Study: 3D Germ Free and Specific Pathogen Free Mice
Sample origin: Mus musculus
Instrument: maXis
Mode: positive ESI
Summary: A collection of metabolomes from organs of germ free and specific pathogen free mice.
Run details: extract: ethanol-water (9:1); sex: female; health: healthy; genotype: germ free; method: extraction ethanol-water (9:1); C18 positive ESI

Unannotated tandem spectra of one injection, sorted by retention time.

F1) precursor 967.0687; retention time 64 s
>50%: 922.012
15-50%: 923.005 275.073
4-15%: 922.344 887.057 838.689 763.140 628.167 581.062 548.134 527.170 455.223 449.035 436.134 430.247 426.195 394.182 377.174 289.764 253.089 175.118 150.061

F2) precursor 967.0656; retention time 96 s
>50%: 922.008
15-50%: 923.011
4-15%: 924.042 922.151 880.215 835.211 822.597 727.076 699.907 692.982 669.501 642.870 641.218 521.237 455.194 405.971 368.141 319.137 289.108 275.073 267.113 261.159

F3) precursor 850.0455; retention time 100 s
>50%: 807.993
15-50%: 809.001 175.119
4-15%: 834.102 717.044 683.720 647.156 643.687 632.335 629.154 623.796 612.168 548.181 520.906 520.054 493.051 412.167 392.153 372.276 329.093 306.081 228.134

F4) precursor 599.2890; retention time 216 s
>50%: 229.155 215.141 201.123
15-50%: 597.320 583.244 526.330 413.239 387.225 371.227 314.185 261.143 247.128 242.147 228.132 227.103 207.065 197.102 195.111 185.063 159.093 86.097 84.082

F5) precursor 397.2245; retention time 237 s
>50%: 234.147
15-50%: 235.153 176.107 173.129 120.082
4-15%: 395.217 349.422 326.171 301.152 248.092 240.135 232.121 216.138 192.136 176.143 173.086 159.089 157.084 148.062 143.118 104.055 84.066

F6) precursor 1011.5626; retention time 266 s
>50%: 498.283 496.272 480.276
15-50%: 497.280 481.279 478.264 337.253
4-15%: 886.548 797.398 755.488 723.360 501.219 500.286 499.353 480.150 479.272 464.275 462.266 460.248 354.164 246.117 51.065

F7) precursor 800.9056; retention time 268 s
>50%: 480.271
15-50%: 798.432 681.907 539.304 538.274 533.313 519.337 513.735 498.289 496.277 482.283 481.282 478.261 462.257 461.244 452.310 434.707 239.178 213.124 187.118 184.074 120.084

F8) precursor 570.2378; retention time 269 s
>50%: 570.240
15-50%: 552.223 393.271
4-15%: 555.228 553.229 536.258 534.217 450.102 417.970 335.229 334.091 272.169 267.176 237.126 233.117 216.141 212.136 168.134 132.107 105.069 86.099 85.088

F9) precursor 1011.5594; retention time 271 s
>50%: 496.270
15-50%: 498.284 497.275 480.280
4-15%: 886.559 885.543 536.262 514.282 512.263 499.291 496.355 481.277 479.265 478.328 478.263 464.280 463.272 462.267 460.252 450.262 371.264 203.173

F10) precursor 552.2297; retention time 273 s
>50%: 552.228
15-50%: 536.236 148.006
4-15%: 535.224 525.343 380.234 325.151 318.225 310.184 275.159 250.074 244.131 240.098 233.160 225.110 219.085 202.092 188.063 165.107 147.117 143.121 93.072

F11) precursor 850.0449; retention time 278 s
>50%: 807.994
15-50%: 850.053 810.018 809.000 463.262 462.270 460.244 272.166 143.116
4-15%: 664.827 592.256 555.240 540.380 465.286 374.273 338.249 337.257 233.133 229.146 228.148 200.175 129.056

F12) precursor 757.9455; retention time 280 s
>50%: 498.287 464.280 462.265
15-50%: 516.295 500.298 499.290 482.289 481.279 480.276 465.284
4-15%: 518.299 517.298 496.273 483.291 466.287 463.271 450.263 337.250

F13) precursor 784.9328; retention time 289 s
>50%: 538.284 480.275 462.269
15-50%: 651.401 554.246 548.721 540.264 539.284 517.305 516.293 500.280 498.286 482.300 481.285 464.269 463.270 415.795 337.248
4-15%: 612.289 377.225 321.129 275.700

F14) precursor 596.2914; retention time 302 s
>50%: 596.291 594.280
15-50%: 578.287 555.240 526.520 483.336 410.188 355.244 351.268 317.697 284.171 227.201 185.057 181.982 112.083
4-15%: 473.285 423.188 347.166 283.247 281.226 203.001 113.075

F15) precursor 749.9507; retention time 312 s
>50%: 464.283
15-50%: 483.292 482.291 465.284
4-15%: 500.299 466.283

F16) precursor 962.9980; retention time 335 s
>50%: 922.005
15-50%: 963.002 890.463 816.933 734.313 733.814 733.329 727.322 660.304 645.286 488.247 441.402 424.379 423.358 412.376 323.094 305.093 266.120 189.111 147.067 129.056 83.050

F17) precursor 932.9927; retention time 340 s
>50%: 859.484 441.375 357.135 147.065 129.055
15-50%: 926.986 918.104 872.388 860.032 859.972 786.914 782.489 712.315 606.554 605.447 438.237 423.356 278.118 261.094 244.087 241.205 213.092

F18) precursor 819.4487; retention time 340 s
>50%: 819.452
4-15%: 704.416 664.367 640.367 497.235 423.411 361.064 359.214 349.050 343.069 325.231 297.133 286.181 269.063 213.162 173.128 162.999 161.129
<4%: 454.075 427.715 351.211 199.114

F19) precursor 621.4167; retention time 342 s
>50%: 621.417
4-15%: 579.702 514.998 485.081 481.071 381.196 376.808 349.303 323.795 317.034 306.115 305.010 266.000 230.252 225.106 209.144 174.136 159.056 153.086 143.118 117.090 107.090

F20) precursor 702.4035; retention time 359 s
>50%: 333.179
15-50%: 334.180
4-15%: 669.048 588.352 556.398 544.306 447.176 437.191 423.745 416.663 405.227 401.231 398.238 343.163 335.182 315.163 284.157 245.049 223.162 214.121 104.055 86.099

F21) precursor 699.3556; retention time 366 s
>50%: 699.354
15-50%: 333.180
4-15%: 620.335 586.237 567.282 565.140 474.260 462.321 446.266 442.150 430.759 418.003 400.248 393.173 347.093 334.181 305.288 287.215 274.131 158.102 142.971 93.044

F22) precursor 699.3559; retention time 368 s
>50%: 699.353 333.181
4-15%: 697.348 637.203 547.264 474.257 414.361 379.185 335.270 334.186 287.173 286.138 270.176 269.167 243.055 229.156 215.143 191.068 162.056 145.099 106.068 55.037

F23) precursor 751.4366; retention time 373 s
>50%: 437.193
15-50%: 438.194
4-15%: 618.218 504.045 440.688 440.210 439.197 416.217 415.211 408.021 340.070 337.237 333.260 312.151 300.118 297.822 215.130 201.096 200.136 184.080 169.048 104.111

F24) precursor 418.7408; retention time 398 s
>50%: 353.129 337.201 314.076 280.149 184.073
15-50%: 373.316 289.159 271.141 254.993 250.106 243.120 240.099 236.978 219.772 189.065 179.806 178.050 167.050 140.069 139.027 118.088 104.107

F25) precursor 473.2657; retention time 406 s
>50%: 433.232
15-50%: 415.217 364.967 313.276
4-15%: 449.196 434.237 433.282 431.190 426.212 411.183 314.276 273.174 270.215 257.250 210.965 192.964 176.989 174.950 165.086 154.939 145.999 120.987

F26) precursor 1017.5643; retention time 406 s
>50%: 337.274
15-50%: 491.274 338.278
4-15%: 509.284 492.278 474.270 473.267 454.321 339.282 263.243 247.058 155.011

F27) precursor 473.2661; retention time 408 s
>50%: 433.231 313.272
15-50%: 467.205 449.207 415.219 405.152 195.002
4-15%: 433.276 364.966 308.948 290.937 259.319 239.236 236.728 217.151 210.991 166.053 157.077 146.104 135.122 130.965 120.970

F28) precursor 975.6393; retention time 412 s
>50%: 496.339
15-50%: 497.339
4-15%: 522.350 519.314 518.320 498.345 184.075 104.108

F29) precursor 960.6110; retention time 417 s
>50%: 480.308
15-50%: 522.354 481.311 462.296 339.290
4-15%: 523.358 482.316 463.298 419.254 340.293

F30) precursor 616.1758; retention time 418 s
>50%: 616.175
15-50%: 557.155
4-15%: 597.046 558.172 555.180 524.064 441.368 422.305 403.336 386.837 361.112 355.175 343.255 339.223 335.150 242.287 231.076 204.095 184.069 180.134 115.023 88.047

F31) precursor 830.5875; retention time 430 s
>50%: 532.333
15-50%: 533.342 530.355 474.267 473.265
4-15%: 653.377 548.377 534.221 529.343 475.272 417.832 416.002 408.258 360.160 299.791 184.077 177.886 177.140 140.093 104.106 101.061 86.099

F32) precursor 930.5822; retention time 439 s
>50%: 341.305
15-50%: 482.323 342.309
4-15%: 537.404 504.291 495.447 343.308 337.283

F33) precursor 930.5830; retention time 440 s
>50%: 341.303
15-50%: 487.219 482.323
4-15%: 928.610 784.308 632.370 590.275 538.406 537.392 504.306 440.325 413.237 369.226 342.310 342.223 341.345 339.283 338.268 184.077 169.025 129.050 104.109

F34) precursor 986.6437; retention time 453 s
>50%: 524.369
15-50%: 546.351 525.369
4-15%: 781.453 750.416 624.014 533.251 526.374 522.354 508.327 507.366 506.355 504.324 496.335 492.746 487.274 337.099 306.327 295.002 249.161 184.076 104.109

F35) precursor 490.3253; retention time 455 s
>50%: 447.285
15-50%: 448.293 429.272 145.994 124.937
4-15%: 451.060 365.210 317.183 288.277 247.247 208.068 190.083 182.084 157.109 154.052 141.076 131.090 126.024 109.090 104.107 104.059 96.082

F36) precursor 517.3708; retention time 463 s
>50%: 517.372
15-50%: 473.303 358.190 261.220 242.278 217.066 153.074 143.017 126.021 104.109
4-15%: 461.176 459.243 440.179 319.034 314.290 249.195 238.969 223.091 194.019 176.117 164.931 136.942

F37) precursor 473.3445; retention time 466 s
>50%: 473.345
4-15%: 470.305 453.232 445.328 343.229 337.272 305.236 290.153 273.210 264.919 263.878 249.145 244.881 235.134 235.064 191.120 190.132 179.068 178.951 166.992 147.110 114.005

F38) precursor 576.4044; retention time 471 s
>50%: 184.074
15-50%: 576.409 573.416 519.374 369.929 342.258 324.919 319.194 308.237 305.212 297.233 285.113 278.151 250.953 249.158 202.118 194.097 185.080 184.099 165.112 125.000 104.109

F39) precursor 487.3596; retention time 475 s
>50%: 487.362
4-15%: 485.252 472.317 382.031 375.185 367.187 363.296 298.275 290.316 281.173 263.145 255.234 223.028 217.063 200.885 189.990 133.902 132.105 131.093 118.110 103.923 86.103

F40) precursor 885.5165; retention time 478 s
>50%: 483.243
15-50%: 425.261
4-15%: 538.405 537.384 529.324 507.349 497.347 487.299 484.248 483.347 482.360 447.289 447.245 437.198 385.208 372.350 343.215 313.279 313.258 201.051 184.085 183.035

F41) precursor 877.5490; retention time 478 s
>50%: 313.274 183.043
15-50%: 537.387 495.229 483.251 477.226 473.324 473.267 422.273 421.269 408.977 367.195 363.325 321.033 314.277 313.181 257.038 239.264 201.054 127.014 98.988 54.039

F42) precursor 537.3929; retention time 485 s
>50%: 537.392
4-15%: 535.277 499.281 469.302 457.351 437.248 429.269 354.232 350.162 294.128 283.283 274.273 248.123 199.117 197.155 184.074 162.051 148.999 127.017 123.120 104.109 83.048

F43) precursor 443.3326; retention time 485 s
>50%: 443.332
4-15%: 371.188 334.833 314.280 313.269 281.170 271.138 243.070 223.073 209.118 203.060 183.051 182.957 172.101 148.117 126.033 120.079 117.073 107.085 105.065 101.033 75.908

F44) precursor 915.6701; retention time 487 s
>50%: 537.394
15-50%: 538.393 401.262
4-15%: 561.832 560.255 559.361 559.294 538.470 532.306 527.264 523.223 464.315 464.217 403.273 401.339 393.181 378.273 377.269 372.223 243.151 222.880 159.021

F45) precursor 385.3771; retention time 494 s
>50%: 324.326
15-50%: 325.326 81.089
4-15%: 366.138 327.249 326.329 265.029 263.203 247.110 235.119 176.104 150.125 121.099 109.105 105.068 104.063 96.094 95.097 91.058 87.104 85.102 84.084

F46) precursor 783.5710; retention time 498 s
>50%: 403.280
15-50%: 404.285
4-15%: 780.511 779.516 453.234 413.270 403.346 401.230 400.765 370.235 296.304 259.002 184.115 184.073 87.048

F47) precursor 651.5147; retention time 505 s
>50%: 321.237
15-50%: 323.250 322.242
4-15%: 649.467 588.388 551.369 388.199 379.254 354.271 353.268 323.226 322.148 321.279 306.129 303.118 235.097 227.147 220.914 203.052 198.184 120.994 120.082

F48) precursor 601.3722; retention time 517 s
>50%: 323.184 267.122
15-50%: 527.297 471.237 324.188 163.112 161.083 107.048
4-15%: 528.307 415.176 313.076 285.130 239.123 219.218 206.125 184.075 162.084 147.080 131.952 118.077 104.109 103.053

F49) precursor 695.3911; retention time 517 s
>50%: 695.390
4-15%: 693.372 643.248 513.317 500.276 396.297 394.330 391.322 385.286 383.225 353.787 349.314 349.262 337.187 335.258 333.236 312.116 299.192 219.177 177.163 169.035 164.922

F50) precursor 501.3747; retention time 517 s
>50%: 501.375
4-15%: 418.788 392.200 388.199 381.146 348.201 339.228 336.173 313.276 283.300 256.263 240.153 238.149 233.160 212.095 211.066 151.118 151.073 149.070 121.031 105.069 81.080

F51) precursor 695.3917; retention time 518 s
>50%: 695.391
15-50%: 337.166
4-15%: 430.309 417.215 415.272 412.195 405.223 388.210 380.289 379.290 343.221 339.280 339.251 339.212 339.158 337.268 335.258 325.208 298.337 247.028 245.024 149.133

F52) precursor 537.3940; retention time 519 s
>50%: 537.394
15-50%: 534.338
4-15%: 535.343 497.278 422.207 363.170 307.114 184.078
<4%: 498.283 491.291 441.215 435.840 429.340 424.225 423.217 420.230 376.777 369.202 282.273 181.155 150.020 145.020

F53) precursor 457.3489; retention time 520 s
>50%: 457.348
4-15%: 455.245 439.233 416.147 414.260 413.267 365.307 352.369 345.018 333.206 314.269 313.271 265.252 233.054 190.944 189.045 187.085 135.120 123.124 109.105 95.083 93.070

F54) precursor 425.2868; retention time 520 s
>50%: 425.286
<4%: 420.860 341.875 334.146 324.364 324.324 301.141 296.766 256.169 245.226 238.229 217.250 215.128 195.126 189.051 175.158 173.147 171.146 169.030 143.068 120.079 97.928

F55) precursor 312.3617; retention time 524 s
>50%: 312.360
4-15%: 296.253 271.157 268.102 224.998 220.179 213.122 212.110 211.121 207.203 204.138 199.153 187.085 170.187 166.089 139.114 137.095 122.859 107.083 93.069

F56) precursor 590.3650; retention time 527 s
>50%: 590.363
15-50%: 588.341 531.341 530.340 512.356 478.231 418.217 306.181 280.154 234.147 205.085 184.073
4-15%: 527.318 479.239 397.358 345.081 250.090 235.147 223.101 188.150 185.084 86.101

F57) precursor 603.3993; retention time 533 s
>50%: 603.399
15-50%: 544.506 543.373 522.387 491.284 431.251 409.274 391.197 389.230 362.204 353.211 231.146
4-15%: 468.337 458.308 359.237 348.216 326.225 235.171 234.154 187.162 169.095 139.161

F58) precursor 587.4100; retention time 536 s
>50%: 587.412 421.253
15-50%: 585.386 530.340 528.334 470.341 389.269 378.224 361.227 334.753 302.132 283.263 280.149 244.138 233.115 219.138 216.152 191.145 172.992 161.063 139.041 109.030

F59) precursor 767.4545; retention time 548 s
>50%: 609.325 437.215
15-50%: 626.323 625.315 611.330 610.333 580.318 565.297 521.302 510.251 509.234 466.251 438.217 421.215 407.338 393.222 381.149 368.141 324.154 309.130 240.062 184.070

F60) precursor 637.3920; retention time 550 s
>50%: 637.391
15-50%: 576.384
4-15%: 635.393 602.117 601.469 554.415 549.335 497.235 491.334 464.303 449.299 381.149 353.276 284.155 265.987 262.874 233.084 227.123 197.078 182.081 164.041 85.102

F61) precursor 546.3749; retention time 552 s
>50%: 546.376
15-50%: 434.248
4-15%: 544.355 504.344 446.251 382.323 368.191 322.167 309.834 299.154 288.118 276.160 262.137 256.290 256.261 243.201 223.108 214.977 181.093 121.108 104.073 95.087

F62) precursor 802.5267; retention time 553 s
>50%: 480.277 462.266 355.261 184.072 126.023
15-50%: 498.284 482.278 481.277 464.276 463.261 450.260 404.323 383.216 338.255 337.255 305.251 300.133 241.160 208.062 205.108 184.214 161.134

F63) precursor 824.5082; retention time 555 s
>50%: 521.275 520.267 502.254 148.004
15-50%: 824.511 822.462 807.504 700.503 699.501 539.293 538.324 538.276 504.254 503.259 484.251 481.278 463.467 395.251 327.227 295.302
4-15%: 698.519 437.210
